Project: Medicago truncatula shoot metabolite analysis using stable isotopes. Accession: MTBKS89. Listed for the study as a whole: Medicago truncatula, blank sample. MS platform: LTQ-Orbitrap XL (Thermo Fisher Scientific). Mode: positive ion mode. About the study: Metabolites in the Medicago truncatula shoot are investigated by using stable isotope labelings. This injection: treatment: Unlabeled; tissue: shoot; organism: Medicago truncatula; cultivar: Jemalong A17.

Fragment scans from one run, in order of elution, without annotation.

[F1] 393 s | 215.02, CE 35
(98.97,10000);
(154.99,1907)

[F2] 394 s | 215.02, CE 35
(98.98,10000);
(154.99,1766)

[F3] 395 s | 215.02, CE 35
(98.99,10000);
(155.01,1937)

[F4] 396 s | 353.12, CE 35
(134.07,695);
(177.05,10000);
(311.18,419);
(329.03,692);
(330.19,512)

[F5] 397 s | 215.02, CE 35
(99.02,10000);
(155.04,1993)

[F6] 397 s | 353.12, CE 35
(134.03,695);
(177.05,10000);
(221.07,604);
(311.23,1600);
(312.34,473);
(329.05,2571);
(330.14,725);
(333.20,407)

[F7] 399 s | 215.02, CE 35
(98.99,10000);
(154.96,1892)

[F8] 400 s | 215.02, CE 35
(98.98,10000);
(154.93,1892)

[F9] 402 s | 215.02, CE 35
(98.90,10000);
(155.00,1769)

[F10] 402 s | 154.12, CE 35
(71.05,597);
(84.10,404);
(90.92,5835);
(95.12,410);
(96.08,1187);
(107.97,948);
(109.01,827);
(110.05,1644);
(111.19,646);
(112.08,1207);
(113.10,1249);
(123.02,1154);
(126.04,2195);
(135.99,10000);
(136.99,5820);
(154.10,533)

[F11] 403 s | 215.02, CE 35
(98.93,10000);
(155.02,1907)

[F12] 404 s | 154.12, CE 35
(69.98,405);
(71.09,831);
(84.06,559);
(90.84,3035);
(94.01,668);
(96.09,565);
(108.20,632);
(109.09,534);
(110.10,1570);
(111.07,809);
(111.98,1564);
(113.09,1500);
(126.05,1814);
(136.05,10000);
(137.03,5381)

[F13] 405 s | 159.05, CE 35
(60.92,1257);
(116.04,10000)

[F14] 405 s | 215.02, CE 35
(98.96,10000);
(154.93,1611);
(171.92,504)

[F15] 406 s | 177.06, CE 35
(60.94,2671);
(134.00,10000)

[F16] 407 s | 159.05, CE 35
(60.97,1211);
(116.07,10000)

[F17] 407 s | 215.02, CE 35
(98.98,10000);
(155.04,1927)

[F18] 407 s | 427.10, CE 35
(298.10,10000)

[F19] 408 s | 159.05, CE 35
(60.98,1195);
(116.02,10000)

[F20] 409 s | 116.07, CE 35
(69.99,10000)

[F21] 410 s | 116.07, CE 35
(70.05,10000)

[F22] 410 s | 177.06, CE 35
(60.94,2563);
(134.02,10000)

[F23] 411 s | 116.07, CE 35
(70.08,10000);
(71.03,466)

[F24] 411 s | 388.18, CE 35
(127.04,4785);
(145.03,3208);
(162.96,4119);
(208.14,2737);
(226.08,3704);
(258.79,2522);
(276.84,1381);
(288.24,548);
(289.09,7505);
(306.33,411);
(307.06,1148);
(324.15,2192);
(325.00,10000);
(342.74,712);
(371.46,482)

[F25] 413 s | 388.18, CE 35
(127.04,4360);
(145.08,4998);
(163.06,4124);
(208.08,3223);
(226.09,3259);
(258.90,2036);
(271.30,523);
(276.40,622);
(277.03,401);
(289.02,8472);
(307.03,1661);
(324.37,1780);
(325.01,10000);
(342.89,1047)

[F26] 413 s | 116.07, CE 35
(69.98,10000)

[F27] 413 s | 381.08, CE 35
(201.10,9741);
(219.19,10000);
(262.08,482);
(320.88,486);
(363.25,765)

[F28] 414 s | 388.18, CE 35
(127.06,3979);
(145.07,3154);
(163.02,4521);
(208.16,2625);
(226.08,3208);
(247.15,592);
(258.77,1946);
(271.11,522);
(276.75,907);
(288.42,838);
(289.06,5933);
(307.09,2104);
(324.95,10000);
(342.92,642)

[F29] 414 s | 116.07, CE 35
(69.97,10000)

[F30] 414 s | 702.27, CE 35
(521.69,10000);
(569.16,4229);
(661.81,5933)

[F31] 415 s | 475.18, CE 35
(133.09,1069);
(145.05,491);
(214.88,569);
(278.14,763);
(294.40,3191);
(295.09,10000);
(311.98,1833);
(312.75,7139);
(325.10,1331);
(341.01,2104);
(342.90,577);
(362.17,911);
(363.32,6455);
(386.60,768);
(429.43,1725);
(439.54,808);
(440.62,594);
(457.43,1879);
(458.14,583)

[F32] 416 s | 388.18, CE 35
(127.17,3945);
(144.91,3064);
(163.05,4487);
(180.90,600);
(208.14,3323);
(226.15,2910);
(247.01,626);
(258.74,3145);
(271.14,516);
(276.73,1231);
(288.96,7876);
(306.42,430);
(307.12,1199);
(324.24,1050);
(324.92,10000);
(343.06,512)

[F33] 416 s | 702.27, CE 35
(207.18,1420);
(452.50,10000);
(685.10,492)

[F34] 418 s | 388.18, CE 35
(127.07,4709);
(145.02,5308);
(163.05,4934);
(208.15,3813);
(226.07,5488);
(246.49,567);
(258.83,3279);
(271.15,1190);
(276.88,1481);
(288.94,8076);
(306.88,1774);
(324.40,1570);
(325.05,10000);
(342.95,787)

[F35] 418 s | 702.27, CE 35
(252.21,1997);
(360.16,7681);
(365.42,5073);
(683.43,10000)

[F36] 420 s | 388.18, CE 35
(126.99,3335);
(144.91,2316);
(162.99,2871);
(208.12,2407);
(226.08,2825);
(258.70,2202);
(271.15,482);
(276.59,432);
(288.25,1091);
(288.93,4692);
(306.77,1088);
(324.28,1437);
(324.91,10000);
(342.98,678)

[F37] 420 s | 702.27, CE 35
(254.08,1443);
(356.64,2039);
(359.29,1603);
(370.96,1318);
(420.01,2107);
(504.03,651);
(552.11,1220);
(562.38,1218);
(664.87,1504);
(666.11,10000)

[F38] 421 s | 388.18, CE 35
(127.02,3115);
(144.93,2720);
(163.00,3113);
(208.16,2184);
(226.07,2644);
(228.96,470);
(258.83,2240);
(276.93,518);
(288.26,652);
(289.09,5615);
(306.87,2627);
(324.82,10000);
(343.10,522)

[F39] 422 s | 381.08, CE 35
(161.06,459);
(201.10,10000);
(219.14,8013);
(321.16,558);
(335.34,410);
(363.09,1140);
(364.19,551)

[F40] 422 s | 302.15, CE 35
(123.01,2430);
(284.87,10000)
